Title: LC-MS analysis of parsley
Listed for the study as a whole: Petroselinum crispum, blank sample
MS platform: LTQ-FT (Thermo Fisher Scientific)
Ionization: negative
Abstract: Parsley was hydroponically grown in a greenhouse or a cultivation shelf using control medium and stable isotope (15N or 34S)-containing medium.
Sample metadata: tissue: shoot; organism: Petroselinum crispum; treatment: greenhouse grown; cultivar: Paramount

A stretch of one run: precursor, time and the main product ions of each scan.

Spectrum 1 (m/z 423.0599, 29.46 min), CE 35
180.9871=5%
198.9913=88%
215.0066=30%
242.9557=14%
260.9665=100%
343.1018=13%
379.2891=5%
405.1599=3%

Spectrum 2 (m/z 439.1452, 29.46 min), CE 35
156.9256=14%
161.0170=12%
175.0170=33%
263.1700=46%
277.2243=6%
311.1989=6%
321.1899=13%
337.2766=7%
351.2529=16%
377.0809=29%
379.2545=73%
395.0335=6%
403.1613=10%
421.1451=100%

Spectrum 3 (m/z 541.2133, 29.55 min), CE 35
365.1252=3%
421.2862=4%
495.2598=100%
497.1079=22%
523.1401=16%

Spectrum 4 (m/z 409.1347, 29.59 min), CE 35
157.0242=4%
161.0323=6%
175.0819=12%
233.1292=18%
291.1904=4%
347.2306=8%
349.1858=21%
361.2613=5%
363.1155=100%
391.1289=32%

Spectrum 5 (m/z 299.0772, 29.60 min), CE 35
92.9464=6%
136.9973=100%
184.2060=3%
237.1006=8%
255.1809=9%
281.0928=6%
284.1612=86%

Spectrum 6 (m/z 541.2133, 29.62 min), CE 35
421.2632=7%
494.7193=12%
495.3218=100%
497.3343=14%
522.9277=10%
523.5690=7%

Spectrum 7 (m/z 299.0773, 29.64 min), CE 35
136.9865=100%
184.1241=4%
255.0280=7%
284.0364=71%

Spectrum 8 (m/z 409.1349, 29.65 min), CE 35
157.0149=5%
161.0611=10%
175.0007=12%
233.0916=16%
241.0911=5%
291.2344=6%
335.2303=3%
347.1881=14%
349.1243=22%
361.3279=6%
363.2397=100%
391.2013=34%

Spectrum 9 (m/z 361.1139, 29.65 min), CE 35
160.7968=8%
167.0256=3%
169.1100=8%
178.8845=7%
181.1463=5%
199.1046=9%
250.9347=3%
253.1183=15%
271.0905=5%
315.0833=9%
317.0411=5%
343.1902=100%

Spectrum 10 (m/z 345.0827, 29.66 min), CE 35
183.1049=4%
299.0490=100%
300.1522=3%

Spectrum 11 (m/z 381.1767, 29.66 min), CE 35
146.1066=35%
147.0923=14%
200.1595=3%
219.1786=6%
241.0496=51%
261.1425=3%
263.8734=4%
290.1400=8%
291.1798=11%
308.0929=28%
309.1934=36%
335.2774=100%
362.2404=41%
363.2607=80%

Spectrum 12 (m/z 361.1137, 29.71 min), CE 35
143.0279=3%
152.9654=9%
161.0601=8%
168.9540=8%
181.1273=5%
199.2029=4%
223.0866=3%
231.9286=6%
253.0929=14%
271.1650=5%
314.9700=8%
343.2595=100%

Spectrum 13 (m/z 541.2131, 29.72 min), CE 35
379.2479=4%
421.2596=5%
495.1900=100%
497.3105=10%
523.2294=12%

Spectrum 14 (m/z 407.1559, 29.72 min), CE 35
185.0598=3%
190.9671=3%
245.0986=8%
287.0413=16%
298.1028=4%
319.1973=21%
323.1311=7%
328.9893=3%
343.1168=5%
361.1295=100%

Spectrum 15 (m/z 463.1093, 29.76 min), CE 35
166.9928=7%
167.9456=22%
169.0561=7%
179.0083=6%
222.9940=3%
269.1996=4%
283.1566=4%
287.1675=12%
301.1513=4%
313.1772=7%
331.1263=100%
343.1091=4%
419.2745=6%
445.1175=54%

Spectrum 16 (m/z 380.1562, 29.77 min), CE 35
146.0363=50%
200.2363=3%
218.2090=5%
290.1710=12%
308.1687=70%
362.1526=100%

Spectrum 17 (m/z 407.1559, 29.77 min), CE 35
245.0767=8%
269.0633=9%
272.2573=4%
275.0542=5%
286.8845=5%
309.0618=4%
318.9100=27%
323.1774=12%
327.1885=7%
335.0057=9%
361.1114=100%
363.1316=13%
371.2408=6%
389.1606=16%

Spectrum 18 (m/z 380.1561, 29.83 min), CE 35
146.1201=48%
218.2204=6%
263.1964=3%
290.2336=14%
308.2464=67%
362.1398=100%

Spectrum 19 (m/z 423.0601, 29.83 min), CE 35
181.0253=6%
199.0927=92%
215.0404=34%
242.8380=16%
261.0179=100%
343.2344=12%

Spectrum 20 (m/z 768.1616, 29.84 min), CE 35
518.1415=5%
536.1865=6%
573.1819=8%
605.1570=19%
639.1545=35%
672.2597=6%
684.2781=8%
690.3030=8%
698.1954=5%
702.1994=11%
716.1777=40%
732.1158=8%
734.2243=62%
750.1960=100%

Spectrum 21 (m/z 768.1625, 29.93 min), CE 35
407.2661=4%
518.0651=5%
573.3303=6%
605.2838=19%
639.2443=30%
672.3097=6%
684.2184=11%
690.3065=8%
698.0667=5%
702.2953=12%
716.1650=40%
732.1314=6%
734.1699=63%
750.1467=100%

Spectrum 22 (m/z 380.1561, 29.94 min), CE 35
145.9904=49%
217.1451=3%
218.0887=6%
263.0509=4%
290.1237=14%
308.1411=70%
362.2345=100%

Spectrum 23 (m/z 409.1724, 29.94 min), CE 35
156.9458=6%
161.0295=6%
174.9920=7%
233.1275=15%
241.1314=9%
347.1653=6%
349.1812=20%
361.2087=19%
363.2165=100%
391.1414=33%

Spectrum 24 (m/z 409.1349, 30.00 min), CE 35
156.9509=6%
158.9771=3%
160.9701=12%
175.0170=15%
233.0901=25%
241.1502=19%
291.1978=4%
347.2891=11%
349.0943=24%
361.2211=35%
362.3038=16%
363.1873=100%
373.0746=3%
391.1857=45%

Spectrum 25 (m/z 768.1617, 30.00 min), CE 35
467.3191=5%
536.1833=5%
573.2983=8%
605.1363=18%
639.1125=32%
672.3077=7%
684.1824=8%
690.3189=8%
698.1062=7%
702.3401=11%
716.1760=36%
732.1922=10%
734.2031=64%
750.1760=100%

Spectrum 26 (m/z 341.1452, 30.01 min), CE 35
135.0321=57%
143.0668=3%
161.0457=4%
178.9674=48%
221.0896=3%
249.0298=4%
295.1339=100%
297.1825=4%
323.0229=6%

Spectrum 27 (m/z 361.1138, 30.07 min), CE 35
127.9087=5%
143.1752=5%
153.0133=28%
161.0252=28%
169.0436=14%
178.8522=7%
180.0652=5%
181.1146=7%
199.1945=6%
253.0669=13%
315.2277=27%
317.2411=5%
343.2525=100%
346.0602=11%

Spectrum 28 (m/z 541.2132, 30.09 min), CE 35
365.3774=3%
379.2830=8%
455.1594=4%
495.2965=100%
497.4247=4%
505.3976=3%
523.2286=10%

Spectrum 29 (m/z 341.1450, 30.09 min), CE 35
107.0802=4%
135.0344=72%
160.9236=6%
179.0460=46%
221.1365=3%
295.1779=100%
323.0408=10%

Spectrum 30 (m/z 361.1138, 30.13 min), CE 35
143.0338=9%
153.0099=37%
161.1371=17%
169.0663=17%
181.0608=5%
199.0327=17%
207.0670=14%
253.2328=9%
271.0394=5%
286.0421=6%
313.2313=5%
316.2023=10%
317.0068=21%
343.1201=100%

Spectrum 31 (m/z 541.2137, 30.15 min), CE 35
361.1204=5%
379.2560=15%
383.1906=5%
423.2219=4%
450.1823=3%
451.1874=7%
495.1794=100%
497.1702=3%
504.2396=4%
507.4489=4%
523.2711=18%

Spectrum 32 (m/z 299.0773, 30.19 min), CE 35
92.9291=5%
136.9744=100%
183.0866=8%
184.1069=14%
237.0918=4%
255.1216=7%
284.0750=60%

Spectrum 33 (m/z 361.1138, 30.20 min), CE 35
124.9622=7%
136.9339=9%
150.9891=11%
153.1033=52%
160.9933=18%
199.1580=53%
217.2002=9%
223.2150=8%
271.1974=8%
315.0848=62%
317.1525=51%
329.3257=8%
343.2057=100%
346.3546=12%

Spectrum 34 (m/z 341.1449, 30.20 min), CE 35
135.0847=31%
179.0141=30%
295.1743=100%
323.1258=5%

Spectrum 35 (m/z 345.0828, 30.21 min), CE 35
136.9809=4%
299.0748=100%

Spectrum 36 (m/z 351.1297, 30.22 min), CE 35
127.0502=11%
171.0335=26%
189.0178=100%
231.0899=11%
261.1147=29%
291.0618=80%

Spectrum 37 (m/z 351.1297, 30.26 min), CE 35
127.0640=9%
171.0282=18%
189.1181=100%
231.1290=12%
261.0434=35%
291.0741=83%
333.2094=5%

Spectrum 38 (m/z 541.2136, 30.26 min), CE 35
361.2806=8%
365.3019=8%
379.1510=14%
417.1403=3%
436.8909=3%
481.3583=5%
495.2432=100%
497.1115=5%
523.2216=12%
532.8332=3%

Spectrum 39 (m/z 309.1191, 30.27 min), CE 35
100.9855=7%
113.0115=7%
119.0325=9%
129.0729=3%
143.0561=4%
147.0969=100%
189.1403=6%
263.1747=5%

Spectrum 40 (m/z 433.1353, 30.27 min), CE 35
138.9176=13%
161.0288=22%
223.0396=4%
301.0632=100%
306.1010=4%

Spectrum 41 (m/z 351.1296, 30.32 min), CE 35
127.1043=9%
171.1215=21%
189.1332=100%
231.1639=13%
261.0933=34%
291.0742=95%
333.1966=5%

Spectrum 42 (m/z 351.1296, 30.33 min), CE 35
161.0614=8%
221.1334=100%

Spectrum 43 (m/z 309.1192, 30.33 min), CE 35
101.0095=11%
113.0284=10%
118.9975=13%
127.9381=4%
129.0446=5%
146.9579=100%
189.1251=6%
263.1186=8%
291.1437=6%

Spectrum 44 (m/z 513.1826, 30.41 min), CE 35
189.1310=24%
261.1564=7%
291.0896=29%
341.0908=5%
351.1408=100%

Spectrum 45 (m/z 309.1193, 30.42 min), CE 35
101.0097=10%
112.9449=8%
119.0176=10%
128.9530=5%
142.9088=3%
147.0328=100%
189.0965=5%
291.1946=6%

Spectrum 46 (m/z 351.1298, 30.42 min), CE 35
160.9779=10%
189.0877=4%
221.1571=100%
232.9122=4%
293.2143=3%

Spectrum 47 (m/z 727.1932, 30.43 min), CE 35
303.1277=4%
321.0964=5%
387.1052=8%
405.0425=6%
623.1230=13%
709.0646=100%

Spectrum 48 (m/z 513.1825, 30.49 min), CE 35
189.0979=23%
231.1297=3%
261.1325=7%
291.0509=29%
341.1645=3%
351.0767=100%

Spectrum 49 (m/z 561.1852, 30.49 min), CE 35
367.1837=12%
463.2724=4%
507.2875=7%
525.2333=15%
543.2260=100%

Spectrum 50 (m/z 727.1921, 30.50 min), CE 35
303.0757=5%
321.0900=4%
387.0203=8%
405.0621=6%
623.2588=13%
709.0659=100%

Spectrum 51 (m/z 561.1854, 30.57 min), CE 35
367.2675=13%
463.3682=3%
507.1975=7%
525.2565=14%
543.2231=100%

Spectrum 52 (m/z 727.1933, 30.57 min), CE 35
303.0441=4%
321.0922=5%
387.0995=7%
405.1813=4%
623.1853=12%
709.0720=100%

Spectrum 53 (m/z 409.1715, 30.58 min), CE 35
361.4461=4%
362.2067=9%
363.2490=6%
364.2647=100%

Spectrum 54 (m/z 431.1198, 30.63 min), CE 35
136.9956=100%
178.9794=11%
191.0870=3%
281.1097=3%
293.1727=11%
299.0349=22%
311.1756=4%
385.1988=18%
413.1627=3%

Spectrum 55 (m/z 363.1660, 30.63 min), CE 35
112.9960=31%
118.9759=21%
125.0350=4%
130.9336=15%
143.0261=20%
158.9314=3%
161.0429=45%
178.9747=100%
201.0828=25%
220.9583=4%
343.0411=4%
345.2264=5%

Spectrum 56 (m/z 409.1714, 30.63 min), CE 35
362.1212=9%
363.3243=15%
364.1425=100%

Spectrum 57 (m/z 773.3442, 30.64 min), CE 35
309.1595=100%
341.0283=48%
344.9511=9%
408.2510=9%
427.3608=20%
611.2729=27%
640.3480=10%
647.1950=10%
675.1331=14%
683.1147=10%
727.7386=10%
729.1455=43%
737.1237=14%
755.2480=38%

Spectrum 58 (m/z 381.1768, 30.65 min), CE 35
175.1479=4%
204.9667=4%
218.9159=7%
233.2551=7%
249.0762=33%
250.8897=5%
253.2820=3%
261.0620=6%
291.0859=5%
335.1500=100%
345.2062=14%
347.1430=12%
363.1143=68%
365.1646=9%

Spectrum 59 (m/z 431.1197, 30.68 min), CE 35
136.9482=100%
179.0547=8%
191.1136=4%
281.2133=4%
293.1224=8%
299.1381=18%
311.0700=4%
385.1767=13%

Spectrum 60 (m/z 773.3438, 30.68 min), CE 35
309.1461=100%
341.2383=66%
345.2987=16%
401.2036=9%
408.0783=11%
409.0647=17%
427.2019=10%
431.2249=22%
570.8969=11%
593.2892=16%
611.0823=15%
700.0862=9%
729.4492=16%
755.4340=9%

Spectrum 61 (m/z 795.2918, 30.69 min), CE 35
412.2626=4%
430.1866=5%
431.2346=100%
485.1893=18%
642.9536=4%
699.3264=4%
764.6066=3%
773.4311=5%

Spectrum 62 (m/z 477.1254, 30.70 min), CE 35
284.9755=54%
327.2878=52%
331.3177=40%
334.9686=42%
344.9623=36%
357.2111=27%
387.0644=28%
405.2674=37%
406.3696=42%
431.0769=71%
432.3314=59%
433.3195=62%
441.2941=58%
459.1718=100%

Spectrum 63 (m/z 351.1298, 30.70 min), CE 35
119.0711=5%
160.9244=4%
171.1466=7%
189.1345=100%
231.0970=11%
237.0509=4%
260.9720=51%
291.2318=85%
307.0641=7%
321.1710=4%
333.3078=20%

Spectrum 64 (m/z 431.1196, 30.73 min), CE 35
136.9682=100%
179.0405=9%
191.0740=4%
281.0497=3%
293.1844=7%
299.1326=23%
311.1674=5%
385.2056=7%

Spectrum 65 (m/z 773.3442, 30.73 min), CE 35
309.2219=52%
341.1485=100%
345.1430=8%
408.3315=5%
409.2869=8%
427.2368=12%
431.2363=7%
571.2467=6%
623.2992=17%
711.6454=5%
719.0583=8%
729.1520=15%
753.7120=6%
756.2282=7%

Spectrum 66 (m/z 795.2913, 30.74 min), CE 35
431.2264=100%
484.2382=4%
485.1208=7%
751.1453=3%

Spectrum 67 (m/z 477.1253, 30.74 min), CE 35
195.1227=26%
267.1400=45%
285.2281=63%
293.1797=68%
335.1135=29%
345.2723=44%
387.3540=85%
390.1059=33%
395.4109=18%
415.2667=43%
431.1340=100%
433.2791=51%
445.6730=24%
458.9835=50%

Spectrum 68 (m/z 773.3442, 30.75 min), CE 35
277.1027=40%
310.3647=30%
341.1802=100%
418.2377=15%
448.3962=18%
553.2056=15%
578.1666=14%
605.2838=15%
626.1990=14%
653.0442=15%
696.2275=23%
706.2185=16%
730.2890=44%
756.3289=92%

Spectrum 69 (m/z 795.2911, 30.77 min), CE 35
431.0807=100%
485.0824=11%
662.0163=4%
665.8361=3%

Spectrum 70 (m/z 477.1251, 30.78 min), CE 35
159.0487=14%
243.0350=13%
274.9958=23%
300.2188=12%
314.9767=40%
316.2213=15%
335.2441=10%
357.0982=12%
382.3635=11%
431.1655=100%
432.2505=16%
433.1426=25%
441.4618=17%
459.1109=58%

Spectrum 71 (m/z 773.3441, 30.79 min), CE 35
309.3475=88%
342.2643=100%
410.0915=39%
452.4496=21%
484.2175=48%
537.2174=39%
564.5093=44%
572.1393=21%
582.3397=22%
595.1532=36%
636.2629=27%
654.1760=28%
681.3658=21%
756.2576=65%

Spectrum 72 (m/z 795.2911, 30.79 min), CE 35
254.8712=9%
363.2584=37%
418.2504=11%
432.5154=100%
484.9236=40%
486.0982=9%
576.0909=16%
619.2189=15%
666.2576=12%
738.5784=14%
760.3073=32%
764.4245=8%
778.3972=78%
779.2548=10%

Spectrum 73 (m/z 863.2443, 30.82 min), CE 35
431.2297=100%

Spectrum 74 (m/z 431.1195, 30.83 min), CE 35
136.9666=100%
137.9583=13%
179.0560=10%
191.0064=5%
293.1066=6%
299.0665=26%
300.0598=5%
311.0286=5%

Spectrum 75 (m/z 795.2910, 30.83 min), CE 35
431.9707=53%
453.2685=18%
484.8167=16%
486.2393=63%
486.9692=61%
515.9005=100%
545.8699=47%
580.4099=35%
636.0652=39%
665.8145=40%
717.5758=27%
735.8015=34%
768.5081=21%
778.1437=29%

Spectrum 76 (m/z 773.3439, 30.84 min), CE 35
341.3096=100%
342.2062=41%
432.2108=74%
442.4973=26%
484.8807=10%
572.3075=10%
611.0785=17%
635.6552=13%
640.3951=14%
656.5425=43%
683.0941=31%
699.1658=15%
730.1138=37%
756.2406=79%

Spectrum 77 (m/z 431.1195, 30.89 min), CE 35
136.9894=100%
138.0508=16%
179.0401=9%
191.0520=5%
293.1484=5%
299.0800=22%
300.1407=6%
311.0489=4%

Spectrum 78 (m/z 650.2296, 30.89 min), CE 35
218.0930=16%
431.2068=100%

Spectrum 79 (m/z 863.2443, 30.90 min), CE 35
431.1368=100%
432.2805=98%

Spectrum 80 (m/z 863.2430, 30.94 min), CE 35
431.2076=100%

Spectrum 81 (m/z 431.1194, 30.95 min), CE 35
136.9596=100%
138.0249=28%
178.9944=10%
191.0952=4%
293.1864=4%
294.1727=4%
299.0620=20%
300.1133=11%
311.9576=4%

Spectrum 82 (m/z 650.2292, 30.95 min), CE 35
218.0505=16%
431.2048=100%

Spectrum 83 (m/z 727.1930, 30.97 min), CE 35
303.0541=5%
321.1357=6%
387.1525=6%
405.0435=6%
623.1338=15%
709.1257=100%

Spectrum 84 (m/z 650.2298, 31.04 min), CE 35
218.0869=16%
431.1518=100%

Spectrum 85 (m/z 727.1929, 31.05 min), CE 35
303.0884=5%
321.1013=5%
387.0477=6%
405.0398=6%
623.1299=12%
709.1259=100%

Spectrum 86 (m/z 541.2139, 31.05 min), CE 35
379.2023=5%
433.0919=3%
453.2958=3%
495.2863=100%

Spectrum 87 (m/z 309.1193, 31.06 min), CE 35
88.9614=11%
101.0028=55%
112.9696=86%
118.9964=100%
124.9246=6%
129.1379=9%
130.8819=22%
142.9276=60%
147.0602=33%
149.0197=10%
160.9690=22%
179.0260=42%
180.9951=8%
263.2008=21%

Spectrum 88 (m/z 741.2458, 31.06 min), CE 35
309.1569=100%
431.2172=11%
696.4721=4%

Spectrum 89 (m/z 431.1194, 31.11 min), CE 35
137.0083=100%
179.0097=9%
191.0675=3%
281.0714=3%
293.0930=6%
299.0994=22%
311.1860=5%

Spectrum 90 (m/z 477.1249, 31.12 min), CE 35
153.0858=35%
178.7931=37%
233.2064=25%
254.0385=17%
293.1183=100%
319.2267=19%
345.1964=39%
357.3878=42%
396.1095=21%
397.0489=17%
413.1389=15%
431.1924=76%
433.0407=64%
459.3832=71%

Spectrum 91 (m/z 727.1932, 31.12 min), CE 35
303.0992=5%
321.1368=5%
387.0560=7%
405.1120=6%
623.2184=15%
709.0909=100%
